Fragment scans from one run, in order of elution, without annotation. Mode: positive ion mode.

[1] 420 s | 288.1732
# above 30% of base peak
83.0826 / 96.0904 / 111.9485 / 156.8925 / 181.0322 / 184.0787 / 190.9695 / 193.9633 / 200.8099 / 210.0567 / 213.1611 / 215.9603 / 218.9715 / 224.1225 / 237.1164 / 246.1303 / 247.1426 / 248.1274 / 249.1912 / 256.1597 / 261.1058 / 268.2671 / 269.1311 / 271.9820 / 276.1482 / 277.9041 / 278.3467 / 286.2662

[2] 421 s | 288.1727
# above 30% of base peak
95.0854 / 122.0281 / 139.9875 / 145.9365 / 155.9969 / 161.1325 / 170.9269 / 173.0814 / 188.9459 / 195.1393 / 224.8407 / 229.1242 / 231.0917 / 241.9536 / 246.9981 / 251.2362 / 256.1253 / 257.1096 / 259.1057 / 261.1194 / 266.1080 / 266.7607 / 267.1169 / 268.1496 / 271.7372 / 271.9778 / 273.9740 / 286.2743

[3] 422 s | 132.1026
# above 30% of base peak
86.0985 / 132.1014
# 10-30%
113.9656
# below 10%
103.0340 / 111.0211 / 111.0438 / 122.0243

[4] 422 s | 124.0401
# above 30% of base peak
124.0386
# 10-30%
83.0636 / 84.0563 / 113.9694 / 115.9680
# below 10%
81.0196

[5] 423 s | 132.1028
# above 30% of base peak
86.0986 / 132.1030
# 10-30%
120.0268
# below 10%
87.1026 / 90.0545 / 97.0112

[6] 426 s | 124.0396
# above 30% of base peak
124.0423
# 10-30%
80.0520 / 84.9608 / 90.9518 / 104.0332 / 112.9145
# below 10%
89.9372 / 114.9636

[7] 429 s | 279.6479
# above 30% of base peak
86.0977 / 125.0005 / 184.0741 / 240.0993
# 10-30%
81.0714 / 104.1067 / 118.9212 / 130.0263 / 136.9332 / 158.0360 / 162.9465 / 166.0612 / 167.0445 / 180.9530 / 181.0286 / 185.0732 / 196.9436 / 210.0915 / 216.9800 / 228.9786 / 241.1033 / 244.9470
# below 10%
143.0150 / 163.1489 / 212.9889 / 226.0118 / 246.9824 / 271.1563

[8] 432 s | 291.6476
# above 30% of base peak
86.0965 / 104.1083 / 125.0003 / 162.9471 / 180.9592 / 184.0749 / 240.0976
# 10-30%
105.0465 / 118.9208 / 136.9331 / 158.0430 / 166.0652 / 181.9632 / 185.0787 / 192.9570 / 193.0566 / 198.9709 / 241.1016 / 255.1279
# below 10%
79.0587 / 157.0194 / 181.0249 / 211.0684 / 216.9793 / 238.8693 / 256.0309 / 258.0481 / 284.1508

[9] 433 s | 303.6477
# above 30% of base peak
184.0737 / 240.1009 / 284.2977
# 10-30%
86.0958 / 124.9995 / 136.9322 / 148.0038 / 172.0052 / 181.0314 / 186.0827 / 198.9725 / 216.9782 / 256.0973 / 264.7599 / 285.3051 / 287.1622 / 294.1068 / 295.1502 / 295.9734
# below 10%
119.0879 / 143.0860 / 155.9782 / 158.0397 / 162.9418 / 163.0419 / 233.1190 / 239.0500 / 259.0286

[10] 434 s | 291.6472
# above 30% of base peak
79.0548 / 80.0613 / 86.1021 / 105.0775 / 121.0997 / 125.0284 / 131.9415 / 133.0334 / 136.9315 / 167.0179 / 173.1368 / 184.0750 / 189.0359 / 189.0941 / 192.1789 / 192.9638 / 198.9645 / 205.9377 / 210.9305 / 225.9695 / 226.0134 / 240.0955 / 241.1020 / 244.9516 / 246.9877 / 255.1361 / 265.1108 / 283.1465

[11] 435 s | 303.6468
# above 30% of base peak
240.0988 / 284.2959
# 10-30%
81.0726 / 95.0908 / 118.9206 / 119.0832 / 136.9326 / 145.1009 / 171.0111 / 172.9606 / 184.0761 / 210.9710 / 211.2057 / 212.2308 / 214.9650 / 229.9494 / 231.0949 / 241.0951 / 254.1419 / 284.1403 / 285.2420 / 301.6826 / 302.1314
# below 10%
91.0584 / 104.1089 / 187.0306 / 259.1140

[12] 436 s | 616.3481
# above 30% of base peak
286.0666 / 616.3406
# 10-30%
98.9856 / 118.0895 / 207.0073 / 287.0697 / 473.2060 / 598.3311 / 613.3931
# below 10%
99.9864 / 173.0063 / 263.2424 / 268.0523 / 299.2592 / 304.1987 / 317.0596 / 369.2486 / 382.2649 / 393.9643 / 488.3132 / 539.3140 / 572.1827 / 583.8579 / 593.3181 / 599.3450 / 606.2006 / 614.3415 / 614.3926

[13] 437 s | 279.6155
# above 30% of base peak
136.9325 / 184.0760 / 226.9420 / 240.0982
# 10-30%
95.0849 / 112.9944 / 118.0769 / 118.9202 / 124.9995 / 131.0036 / 149.0599 / 154.9398 / 172.9495 / 184.9887 / 190.9436 / 192.9971 / 199.0537 / 205.0151 / 210.9653 / 213.9365 / 213.9565 / 228.9828 / 231.0198 / 231.9541 / 231.9801 / 233.9598 / 249.9621 / 259.1441

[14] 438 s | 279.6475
# above 30% of base peak
104.1095 / 184.0741 / 210.9716
# 10-30%
79.0529 / 81.0680 / 86.0978 / 112.9963 / 118.9207 / 136.9307 / 139.0335 / 154.9423 / 158.0398 / 162.9474 / 172.9536 / 180.9624 / 185.0779 / 192.9593 / 198.9711 / 212.9879 / 213.9574 / 226.0136 / 228.9767 / 240.0976 / 246.9523 / 254.9953 / 258.0471

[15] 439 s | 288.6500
# above 30% of base peak
184.0699 / 240.1022 / 287.1335
# 10-30%
81.0707 / 95.0893 / 107.0784 / 109.1033 / 125.0007 / 130.9992 / 136.9273 / 166.0586 / 171.0124 / 174.0335 / 177.0501 / 180.9629 / 193.0596 / 195.0656 / 196.9376 / 199.9329 / 199.9781 / 210.9559 / 219.8366 / 227.0357 / 236.9380 / 242.0153 / 246.9961 / 256.0064 / 272.0081

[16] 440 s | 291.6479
# above 30% of base peak
104.1074 / 118.9222 / 162.9476 / 184.0738 / 240.0953
# 10-30%
86.0975 / 112.9931 / 125.0039 / 129.1061 / 133.1000 / 136.9318 / 139.0342 / 166.0616 / 167.0486 / 180.9589 / 185.0824 / 186.0705 / 192.9618 / 198.9708 / 216.9695 / 228.9755 / 244.0910 / 255.1295 / 258.0298 / 268.1541
# below 10%
154.9411

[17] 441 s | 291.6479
# above 30% of base peak
91.0530 / 93.0716 / 104.1097 / 118.9217 / 125.0010 / 129.0745 / 136.9346 / 162.9467 / 167.0461 / 180.9603 / 184.0771 / 198.9677 / 228.9800 / 240.0963 / 254.9975 / 283.1514
# 10-30%
95.0872 / 135.9247 / 157.1009 / 168.0387 / 180.0717 / 210.9762 / 211.0643 / 216.9725 / 240.0271 / 255.1334 / 261.1514 / 275.1438

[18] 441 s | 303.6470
# above 30% of base peak
83.0872 / 125.0000 / 184.0727 / 185.0761 / 212.2323 / 284.2969
# 10-30%
87.0980 / 106.0768 / 112.9912 / 131.9481 / 139.0365 / 168.0114 / 172.9507 / 175.9723 / 181.0569 / 198.0424 / 224.0621 / 225.1169 / 227.0928 / 228.9760 / 240.0705 / 240.0968 / 257.1685 / 261.1143 / 262.9063 / 281.1237 / 285.2914 / 291.1689

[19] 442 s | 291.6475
# above 30% of base peak
86.0927 / 104.1112 / 119.0156 / 136.9321 / 154.9390 / 165.0862 / 184.0755 / 188.9170 / 195.0029 / 215.9560 / 228.9626 / 237.1439 / 240.0948 / 255.0441 / 266.9421 / 267.1262 / 268.0585 / 290.1255
# 10-30%
79.0550 / 80.0581 / 162.9484 / 166.0671 / 180.9591 / 190.9555 / 212.9406 / 214.9628 / 255.1530 / 259.0735

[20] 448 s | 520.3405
# above 30% of base peak
184.0724 / 518.3215 / 520.3453
# 10-30%
104.1075 / 146.9829 / 313.2747 / 459.2509
# below 10%
86.0980 / 124.9996 / 147.1170 / 181.0208 / 185.0801 / 310.6631 / 335.2576 / 337.2757 / 363.2927 / 448.0013 / 449.2772 / 460.2578 / 479.0496 / 496.3488 / 502.3407 / 507.4988 / 509.8968 / 511.8175 / 517.3080 / 517.3478 / 518.3838

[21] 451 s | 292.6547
# above 30% of base peak
118.9217 / 124.1146 / 136.9326 / 154.9388 / 170.9137 / 184.0681 / 213.9557 / 217.1118 / 228.9763 / 240.0989 / 246.1466 / 261.1471
# 10-30%
81.0687 / 127.0056 / 133.0986 / 139.1444 / 140.9233 / 167.0468 / 172.9541 / 198.9701 / 221.2186 / 224.9295 / 230.9576 / 241.1186 / 254.1181 / 254.8548 / 272.1245 / 291.1196

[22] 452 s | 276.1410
# above 30% of base peak
170.9161 / 213.9567 / 226.9400 / 239.2382 / 244.9538 / 269.9811 / 271.9800 / 272.9811
# 10-30%
83.0878 / 99.1186 / 152.9029 / 168.9205 / 169.9119 / 173.9270 / 180.9149 / 188.9274 / 190.9247 / 195.9435 / 215.9550 / 217.1194 / 229.9342 / 231.9645 / 233.9788 / 240.2363 / 241.9414 / 243.9556 / 265.0844 / 274.2782

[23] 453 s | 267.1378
# above 30% of base peak
88.0408 / 136.9310 / 154.9418 / 158.0347 / 184.0751 / 190.9609 / 210.9732 / 228.9769
# 10-30%
106.0511 / 113.1337 / 125.0034 / 162.9496 / 163.0199 / 185.1286 / 227.1348 / 240.0971 / 245.0664 / 247.1260 / 256.1442 / 265.1359 / 265.2562

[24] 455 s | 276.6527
# above 30% of base peak
86.0988 / 104.1060 / 112.9900 / 118.9239 / 131.0034 / 138.9650 / 184.0715 / 240.0979 / 243.0492 / 255.1102 / 256.0008 / 258.0328 / 268.1467 / 270.9418 / 272.9996 / 273.9787
# 10-30%
95.0866 / 133.1032 / 136.9324 / 162.9527 / 190.9614 / 201.9214 / 206.9203 / 210.9716 / 215.9509 / 216.1984 / 237.1376 / 258.1157

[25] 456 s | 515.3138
# above 30% of base peak
104.1083 / 459.2484 / 515.3145
# 10-30%
86.0977 / 146.9819 / 313.2739 / 460.2531
# below 10%
105.1119 / 162.9470 / 180.9575 / 184.0719 / 240.0989 / 314.2821 / 339.2898 / 449.1981 / 475.2109 / 478.2590 / 478.3288 / 479.3296 / 485.7781 / 496.3400

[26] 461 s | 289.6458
# above 30% of base peak
240.1013
# 10-30%
86.0974 / 181.0253 / 237.9926 / 256.0028
# below 10%
83.0880 / 104.1076 / 123.1214 / 124.9996 / 137.0097 / 145.9660 / 149.1394 / 152.9961 / 166.9766 / 178.9217 / 184.0738 / 186.0826 / 196.9271 / 214.9410 / 241.1029 / 244.0063 / 252.9601 / 258.0018 / 258.1168 / 265.2493 / 270.9649 / 274.0186 / 288.1393

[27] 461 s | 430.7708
# above 30% of base peak
184.0730 / 240.0991 / 339.2245 / 430.7756
# 10-30%
125.0018 / 241.1062 / 280.2696 / 281.1681 / 290.1605 / 321.2066 / 326.2784 / 340.2210 / 413.3017 / 429.2594
# below 10%
98.0622 / 118.9234 / 130.0769 / 278.1437 / 280.9031 / 283.1578 / 288.1478 / 301.1671 / 313.1475 / 322.2236 / 340.3008 / 405.1822 / 412.2078 / 414.2981

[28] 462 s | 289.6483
# above 30% of base peak
240.0989
# 10-30%
256.0045
# below 10%
86.0989 / 125.0030 / 148.9713 / 154.9478 / 163.0129 / 167.0254 / 170.9128 / 174.0297 / 184.0684 / 184.9929 / 191.1895 / 196.9744 / 201.9321 / 203.1046 / 209.0078 / 212.7673 / 228.9839 / 236.1836 / 239.9424 / 240.0529 / 241.1030 / 247.1215 / 250.0532 / 252.9593 / 268.1571 / 277.1315

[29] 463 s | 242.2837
# above 30% of base peak
242.2834
# 10-30%
85.1029
# below 10%
113.9660 / 130.9673 / 136.9274 / 174.8814 / 179.9713 / 189.0064 / 191.9942 / 195.0201 / 200.9737 / 205.0085 / 213.8744 / 218.9799 / 220.9071 / 228.8702

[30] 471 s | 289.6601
# above 30% of base peak
125.0006 / 165.0288 / 184.0730 / 237.9938 / 240.1005
# 10-30%
98.9746 / 104.1063 / 134.9775 / 155.0141 / 157.0090 / 158.0249 / 163.1514 / 178.0283 / 181.0283 / 196.9273 / 197.9352 / 198.9238 / 213.9581 / 214.9422 / 223.0260 / 228.0184 / 240.8879 / 256.0052 / 256.1158 / 268.1397 / 270.9666 / 274.0148 / 276.9285

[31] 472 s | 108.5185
# above 30% of base peak
78.0007 / 86.0037 / 87.0044 / 95.0138 / 96.0120

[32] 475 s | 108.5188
# above 30% of base peak
87.0071 / 98.5148
# below 10%
97.5153 / 105.0167

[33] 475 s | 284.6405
# above 30% of base peak
136.9341 / 154.9425 / 171.0749 / 244.8939
# 10-30%
118.9236 / 132.9543 / 135.0438 / 144.9323 / 149.0166 / 160.0394 / 170.9155 / 172.9549 / 198.9711 / 209.9564 / 225.0616 / 231.9022 / 238.1231 / 243.8837 / 251.3119 / 255.1411 / 262.1227 / 262.8511 / 265.2211 / 265.2552 / 270.8986 / 271.1330 / 272.1734 / 275.1392

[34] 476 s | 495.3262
# above 30% of base peak
184.0734 / 223.0749 / 313.2742
# 10-30%
205.0610 / 237.0609 / 239.2361 / 331.2822 / 493.3127 / 495.3252
# below 10%
85.0990 / 104.1096 / 109.1059 / 116.0771 / 122.1071 / 123.1202 / 124.1219 / 124.9995 / 146.0295 / 149.1369 / 191.1631 / 217.1905 / 221.2297 / 222.2289 / 257.2516 / 314.2763 / 338.1109 / 353.2791 / 405.2696

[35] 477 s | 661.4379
# above 30% of base peak
229.1557 / 661.4377
# below 10%
87.0513 / 136.9330 / 230.1543 / 296.1014 / 321.1054 / 389.1877 / 469.3017 / 499.7073 / 624.4989 / 645.4634

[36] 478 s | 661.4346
# above 30% of base peak
229.1553
# 10-30%
230.1598 / 661.4398
# below 10%
86.1007 / 110.0271 / 127.0493 / 131.0855 / 136.0771 / 145.1159 / 165.0895 / 191.1479 / 209.0832 / 265.1634 / 274.2348 / 310.9987 / 343.2247 / 365.2707 / 366.1446 / 368.2861 / 445.2921 / 486.2961 / 493.2891 / 494.2712 / 501.7782 / 547.7604 / 557.3354 / 640.3356 / 659.5016

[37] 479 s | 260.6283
# above 30% of base peak
83.0900 / 95.0849 / 109.1034 / 161.1380 / 188.9240 / 195.9461 / 211.0211 / 225.9412 / 236.2608 / 239.9698
# 10-30%
123.1165 / 155.0131 / 162.9002 / 165.9999 / 180.9109 / 182.0356 / 198.1124 / 212.0664 / 215.9516 / 223.0423 / 226.9359 / 229.1357 / 231.9646 / 240.0992 / 253.9766

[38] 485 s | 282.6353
# above 30% of base peak
154.9435 / 246.9908 / 262.1245 / 271.1241
# 10-30%
83.0870 / 85.1062 / 97.0994 / 123.1214 / 125.1343 / 136.9313 / 151.1091 / 156.8945 / 179.1547 / 185.1554 / 197.8905 / 198.1033 / 210.9651 / 228.9789 / 235.7670 / 241.8887 / 249.0410 / 252.9556 / 254.8874 / 261.0985 / 263.1205 / 264.1130 / 270.9683 / 274.9617

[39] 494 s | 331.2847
# above 30% of base peak
81.0711 / 239.2367 / 240.2677 / 313.2773 / 314.2734
# 10-30%
85.1051 / 91.0538 / 123.1241 / 124.1212 / 137.1319 / 159.1017 / 200.0231 / 203.0016 / 216.1850 / 226.2517 / 230.0426 / 240.9118 / 246.0960 / 257.2482 / 276.7808 / 284.2418 / 290.1339 / 305.9161 / 308.8994 / 313.8645 / 314.3218 / 327.1276 / 329.3501

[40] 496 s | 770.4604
# above 30% of base peak
145.0625 / 184.0739 / 623.3989 / 624.4167 / 752.4475 / 753.4699 / 770.4685
# 10-30%
145.1021 / 179.0703 / 187.1109 / 199.9082 / 274.1005 / 308.0962 / 310.0732 / 327.1013 / 328.0823 / 461.3502 / 477.3362 / 485.3412 / 503.3445 / 504.3572 / 520.3817 / 677.4133 / 678.2514 / 679.4261 / 686.4090 / 748.1212 / 754.4467

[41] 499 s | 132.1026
# above 30% of base peak
86.0974 / 132.1007
# 10-30%
113.9629
# below 10%
108.9145 / 111.0226 / 121.9684

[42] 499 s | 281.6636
# above 30% of base peak
86.1038 / 95.0884 / 156.8915 / 174.9019 / 233.9331 / 240.1004
# 10-30%
81.0695 / 104.1122 / 109.1070 / 119.0160 / 126.0228 / 154.9480 / 163.0722 / 170.9133 / 184.0500 / 184.0751 / 192.9068 / 193.1592 / 215.9250 / 222.7706 / 230.9711 / 234.8842 / 248.2201 / 255.0675 / 259.9761 / 262.1058 / 265.2488

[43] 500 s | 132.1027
# above 30% of base peak
86.0985 / 132.1026
# below 10%
87.0984 / 88.0058 / 90.9029 / 108.0394 / 111.0228 / 112.0191 / 113.9628 / 116.9726 / 120.0329

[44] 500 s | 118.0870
# above 30% of base peak
118.0880
# 10-30%
85.9450
# below 10%
76.9339 / 97.0208 / 100.0762 / 115.9642

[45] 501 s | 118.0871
# above 30% of base peak
118.0873
# below 10%
85.0076 / 103.9504 / 106.0239

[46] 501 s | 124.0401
# above 30% of base peak
124.0404
# 10-30%
89.0220
# below 10%
84.9622 / 113.9639

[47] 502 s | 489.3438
# above 30% of base peak
83.0871 / 97.0299 / 155.0121 / 195.0052 / 253.0983 / 318.3160 / 319.3130 / 339.2908 / 473.3658 / 486.7219 / 487.3192
# 10-30%
103.0371 / 109.1027 / 140.8951 / 183.0681 / 211.0414 / 220.9491 / 327.2891 / 336.3297 / 385.1255 / 389.2232 / 405.0582 / 419.1966 / 429.3139 / 431.3382 / 433.3812 / 445.7892 / 468.2111

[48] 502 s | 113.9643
# above 30% of base peak
90.9479 / 113.9643
# 10-30%
90.0015

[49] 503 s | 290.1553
# above 30% of base peak
213.9529 / 226.9374 / 244.9524 / 269.9831 / 271.9816 / 273.9770
# 10-30%
95.0897 / 137.1304 / 151.1533 / 156.0353 / 168.9171 / 169.0320 / 170.0172 / 170.9167 / 185.9460 / 186.9917 / 188.9295 / 195.9473 / 215.9596 / 217.9437 / 231.9706 / 265.7237 / 267.2580 / 267.2827 / 268.9750 / 270.8366 / 279.1284 / 286.1385

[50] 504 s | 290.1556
# above 30% of base peak
188.9259 / 213.9558 / 226.9357 / 244.9472 / 267.2667 / 269.9804 / 271.9806
# 10-30%
81.0714 / 95.0871 / 96.0865 / 99.1175 / 111.1184 / 137.1380 / 159.0303 / 165.0131 / 170.9159 / 174.9314 / 180.9354 / 185.2342 / 189.9346 / 195.9468 / 211.9632 / 228.9449 / 230.9550 / 231.9693 / 268.2799 / 269.1271 / 273.9824

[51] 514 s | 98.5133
# above 30% of base peak
96.0105 / 97.0115

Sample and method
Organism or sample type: Mus musculus
MS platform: maXis
Study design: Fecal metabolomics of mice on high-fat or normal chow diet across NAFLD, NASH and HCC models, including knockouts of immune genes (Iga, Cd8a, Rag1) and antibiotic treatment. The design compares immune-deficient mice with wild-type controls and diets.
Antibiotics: none
Strain: C57Bl/6
Time: 11 months
Extract: ethanol-water (9:1)
Treatment: high-fat diet
Material: feces
Genotype: wild type
Health: NASH, obesity, HCC
Method: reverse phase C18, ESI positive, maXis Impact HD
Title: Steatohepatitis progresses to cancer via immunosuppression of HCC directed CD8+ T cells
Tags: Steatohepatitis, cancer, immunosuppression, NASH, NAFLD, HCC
